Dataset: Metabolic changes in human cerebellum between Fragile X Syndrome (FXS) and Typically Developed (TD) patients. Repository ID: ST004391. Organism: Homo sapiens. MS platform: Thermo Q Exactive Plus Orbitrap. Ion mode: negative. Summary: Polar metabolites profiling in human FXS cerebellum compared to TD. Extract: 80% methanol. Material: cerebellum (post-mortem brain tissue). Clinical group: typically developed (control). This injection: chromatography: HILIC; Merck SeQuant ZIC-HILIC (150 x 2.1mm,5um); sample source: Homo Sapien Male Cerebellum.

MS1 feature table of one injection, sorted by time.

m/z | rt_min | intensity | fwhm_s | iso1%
82.028 | 9.38 | 9.5e4 | 12 | -
124.050 | 9.38 | 8.8e4 | 4 | -
95.024 | 9.38 | 8.3e4 | 12 | -
105.045 | 9.38 | 8.2e4 | 4 | -
111.019 | 9.38 | 7.8e4 | 20 | -
97.039 | 9.38 | 6.3e4 | 16 | -
137.035 | 9.38 | 5.6e4 | 25 | -
111.055 | 9.38 | 5.5e4 | 10 | -
125.035 | 9.38 | 4.8e4 | 10 | -
94.029 | 9.38 | 4.4e4 | 6 | -
160.948 | 9.38 | 4.0e4 | 42 | -
177.040 | 9.38 | 2.9e4 | 7 | -
225.089 | 9.38 | 2.9e4 | 4 | -
168.049 | 9.38 | 2.9e4 | 35 | -
253.050 | 9.38 | 7.4e4 | 12 | 6
143.915 | 9.40 | 1.7e5 | 22 | -
91.930 | 9.40 | 5.0e4 | 23 | -
296.087 | 9.40 | 2.9e4 | 13 | -
199.001 | 9.43 | 7.1e4 | 12 | -
241.012 | 9.43 | 5.7e4 | 12 | -
272.884 | 9.43 | 4.8e4 | 33 | -
116.923 | 9.43 | 3.1e4 | 10 | -
195.905 | 9.45 | 2.0e5 | 38 | -
260.137 | 9.45 | 2.0e5 | 11 | 8
374.030 | 9.45 | 1.5e5 | 14 | 17
250.947 | 9.45 | 1.2e5 | 13 | 4
192.911 | 9.45 | 7.9e4 | 35 | -
290.100 | 9.45 | 5.5e4 | 13 | -
260.999 | 9.45 | 4.5e4 | 11 | -
110.024 | 9.45 | 4.4e4 | 19 | -
111.044 | 9.45 | 3.0e4 | 34 | -
288.977 | 9.48 | 1.6e5 | 11 | -
189.051 | 9.48 | 1.4e5 | 12 | -
302.045 | 9.48 | 8.1e4 | 11 | -
97.028 | 9.48 | 3.1e4 | 7 | -
275.125 | 9.48 | 2.9e4 | 9 | -
120.011 | 9.48 | 2.8e4 | 12 | -
118.926 | 9.50 | 1.2e5 | 45 | -
351.100 | 9.50 | 3.7e4 | 10 | -
347.040 | 9.50 | 3.2e4 | 12 | 12
302.993 | 9.50 | 1.9e5 | 13 | 13
261.029 | 9.50 | 9.1e4 | 15 | -
373.150 | 9.50 | 3.8e4 | 9 | -
115.039 | 9.52 | 1.9e5 | 73 | -
281.031 | 9.52 | 1.6e5 | 9 | 7
185.056 | 9.52 | 1.4e5 | 13 | -
332.056 | 9.52 | 1.1e5 | 10 | -
303.013 | 9.52 | 1.0e5 | 9 | -
161.993 | 9.52 | 8.2e4 | 12 | -
201.986 | 9.52 | 5.6e4 | 10 | -
213.942 | 9.52 | 4.6e4 | 10 | -
240.937 | 9.52 | 3.4e4 | 10 | -
217.960 | 9.52 | 3.3e4 | 12 | -
330.071 | 9.52 | 3.2e4 | 9 | -
155.070 | 9.52 | 2.8e4 | 39 | -
230.126 | 9.55 | 1.5e5 | 18 | -
287.148 | 9.55 | 4.9e4 | 12 | 11
204.070 | 9.55 | 3.2e4 | 10 | -
444.033 | 9.55 | 3.1e4 | 7 | -
193.035 | 9.57 | 1.0e5 | 23 | -
333.004 | 9.60 | 2.4e5 | 12 | 14
259.971 | 9.60 | 9.0e4 | 7 | -
242.052 | 9.60 | 4.1e4 | 4 | -
213.149 | 9.60 | 3.4e4 | 268 | -
301.044 | 9.60 | 2.8e4 | 9 | -
360.015 | 9.60 | 7.6e4 | 20 | -
245.114 | 9.60 | 4.6e4 | 9 | 9
360.142 | 9.60 | 4.0e4 | 20 | 13
318.988 | 9.62 | 1.9e5 | 5 | 18
259.141 | 9.62 | 1.3e5 | 13 | -
229.012 | 9.62 | 9.1e4 | 18 | -
131.034 | 9.62 | 6.3e4 | 16 | -
228.944 | 9.62 | 3.0e4 | 4 | -
237.989 | 9.63 | 2.0e5 | 8 | -
294.832 | 9.63 | 3.2e4 | 4 | -
133.013 | 9.65 | 1.6e5 | 4 | -
328.938 | 9.65 | 7.9e4 | 6 | 11
103.002 | 9.65 | 7.3e4 | 10 | -
357.948 | 9.65 | 4.9e4 | 7 | -
290.945 | 9.65 | 2.9e4 | 5 | -
432.985 | 9.67 | 2.5e5 | 10 | 21
331.055 | 9.67 | 7.6e4 | 12 | -
207.044 | 9.67 | 6.9e4 | 12 | -
264.960 | 9.67 | 2.8e4 | 9 | -
294.825 | 9.68 | 7.8e4 | 18 | -
262.964 | 9.68 | 4.3e4 | 9 | -
146.024 | 9.70 | 2.6e5 | 47 | -
128.034 | 9.70 | 2.2e5 | 41 | -
231.135 | 9.70 | 8.4e4 | 9 | -
294.872 | 9.70 | 5.8e4 | 13 | -
96.964 | 9.70 | 4.4e4 | 9 | -
148.990 | 9.70 | 4.4e4 | 7 | -
414.846 | 9.70 | 3.9e4 | 10 | -
319.827 | 9.70 | 3.2e4 | 17 | -
220.970 | 9.70 | 3.0e4 | 9 | -
331.044 | 9.70 | 4.7e4 | 9 | -
512.823 | 9.70 | 3.3e4 | 12 | -
450.839 | 9.70 | 3.0e4 | 29 | -
317.039 | 9.72 | 2.2e5 | 10 | -
428.856 | 9.72 | 6.2e4 | 17 | -
120.056 | 9.72 | 6.0e4 | 12 | -
247.077 | 9.72 | 4.3e4 | 12 | -
326.989 | 9.72 | 3.7e4 | 9 | -
143.034 | 9.72 | 3.6e4 | 13 | -
412.883 | 9.72 | 1.7e5 | 17 | -
330.880 | 9.72 | 7.2e4 | 22 | -
446.821 | 9.72 | 6.2e4 | 21 | -
431.037 | 9.72 | 4.6e4 | 9 | -
510.860 | 9.72 | 4.2e4 | 13 | -
107.035 | 9.74 | 2.6e5 | 7 | -
132.056 | 9.74 | 1.3e5 | 10 | -
228.062 | 9.74 | 1.3e5 | 9 | 9
236.903 | 9.74 | 9.7e4 | 12 | -
395.130 | 9.74 | 9.7e4 | 12 | 23
180.882 | 9.74 | 8.9e4 | 13 | -
390.901 | 9.74 | 8.5e4 | 11 | -
122.035 | 9.74 | 7.5e4 | 7 | -
96.959 | 9.74 | 6.3e4 | 13 | -
150.066 | 9.74 | 5.4e4 | 6 | -
434.865 | 9.74 | 5.3e4 | 29 | -
354.839 | 9.74 | 4.9e4 | 16 | 29
447.818 | 9.74 | 4.3e4 | 16 | -
484.086 | 9.74 | 4.2e4 | 9 | -
95.024 | 9.74 | 3.6e4 | 6 | -
159.029 | 9.74 | 3.5e4 | 12 | -
294.928 | 9.74 | 3.4e4 | 10 | -
162.048 | 9.74 | 3.4e4 | 10 | -
363.125 | 9.74 | 3.2e4 | 13 | -
548.816 | 9.74 | 3.1e4 | 19 | -
96.937 | 9.74 | 3.0e4 | 10 | -
105.045 | 9.74 | 2.9e4 | 6 | -
108.020 | 9.74 | 2.8e4 | 7 | -
270.121 | 9.75 | 6.7e4 | 10 | 13
437.177 | 9.77 | 2.0e5 | 12 | 24
344.050 | 9.77 | 1.5e5 | 10 | 10
357.000 | 9.77 | 1.4e5 | 13 | -
125.023 | 9.77 | 1.0e5 | 13 | -
232.990 | 9.77 | 7.6e4 | 10 | -
374.957 | 9.77 | 6.4e4 | 10 | -
386.109 | 9.77 | 5.3e4 | 9 | 12
141.018 | 9.77 | 5.2e4 | 12 | -
113.023 | 9.77 | 5.1e4 | 22 | -
322.826 | 9.77 | 4.4e4 | 13 | -
472.934 | 9.77 | 4.3e4 | 12 | -
314.989 | 9.77 | 4.0e4 | 14 | -
126.030 | 9.77 | 4.0e4 | 87 | -
169.086 | 9.77 | 3.7e4 | 25 | -
378.907 | 9.77 | 3.5e4 | 19 | -
474.929 | 9.77 | 3.1e4 | 10 | -
412.870 | 9.77 | 2.8e4 | 17 | -
358.066 | 9.77 | 7.5e4 | 12 | -
80.964 | 9.79 | 2.6e5 | 19 | -
129.055 | 9.79 | 1.6e5 | 38 | -
101.060 | 9.79 | 1.5e5 | 76 | -
319.037 | 9.79 | 1.2e5 | 9 | -
201.037 | 9.79 | 1.2e5 | 12 | -
158.924 | 9.79 | 1.1e5 | 13 | -
334.880 | 9.79 | 1.1e5 | 13 | -
130.050 | 9.79 | 8.9e4 | 14 | -
182.996 | 9.79 | 8.1e4 | 9 | -
346.126 | 9.79 | 6.8e4 | 12 | 13
139.006 | 9.79 | 6.6e4 | 16 | -
96.972 | 9.79 | 6.5e4 | 12 | -
234.976 | 9.79 | 5.0e4 | 16 | -
110.975 | 9.79 | 4.1e4 | 17 | -
303.095 | 9.79 | 3.6e4 | 10 | -
209.030 | 9.79 | 3.3e4 | 13 | -
96.999 | 9.79 | 3.3e4 | 13 | -
532.843 | 9.79 | 3.1e4 | 25 | -
570.911 | 9.79 | 2.9e4 | 12 | -
197.154 | 9.79 | 2.8e4 | 51 | -
303.151 | 9.80 | 3.4e4 | 11 | -
231.098 | 9.82 | 2.3e5 | 9 | 10
174.946 | 9.82 | 1.9e5 | 13 | -
170.996 | 9.82 | 1.4e5 | 20 | -
265.148 | 9.82 | 1.3e5 | 15 | 16
359.120 | 9.82 | 1.2e5 | 7 | 16
191.019 | 9.82 | 1.1e5 | 39 | -
207.014 | 9.82 | 1.0e5 | 17 | -
98.973 | 9.82 | 9.8e4 | 17 | -
196.984 | 9.82 | 9.7e4 | 14 | -
232.902 | 9.82 | 9.5e4 | 33 | -
298.046 | 9.82 | 9.4e4 | 11 | -
308.058 | 9.82 | 9.1e4 | 38 | -
242.115 | 9.82 | 7.7e4 | 9 | -
168.990 | 9.82 | 6.6e4 | 9 | -
189.003 | 9.82 | 4.0e4 | 10 | -
430.930 | 9.82 | 3.7e4 | 17 | -
234.985 | 9.82 | 3.3e4 | 10 | -
396.992 | 9.82 | 3.2e4 | 12 | -
376.952 | 9.82 | 3.2e4 | 10 | -
320.826 | 9.82 | 3.1e4 | 14 | -
505.248 | 9.82 | 3.1e4 | 7 | -
180.899 | 9.82 | 3.0e4 | 19 | -
222.063 | 9.82 | 3.0e4 | 10 | -
418.006 | 9.82 | 2.9e4 | 12 | -
299.015 | 9.82 | 1.4e5 | 14 | 8
358.102 | 9.82 | 8.2e4 | 8 | -
439.086 | 9.82 | 4.5e4 | 17 | 13
396.023 | 9.82 | 4.0e4 | 10 | -
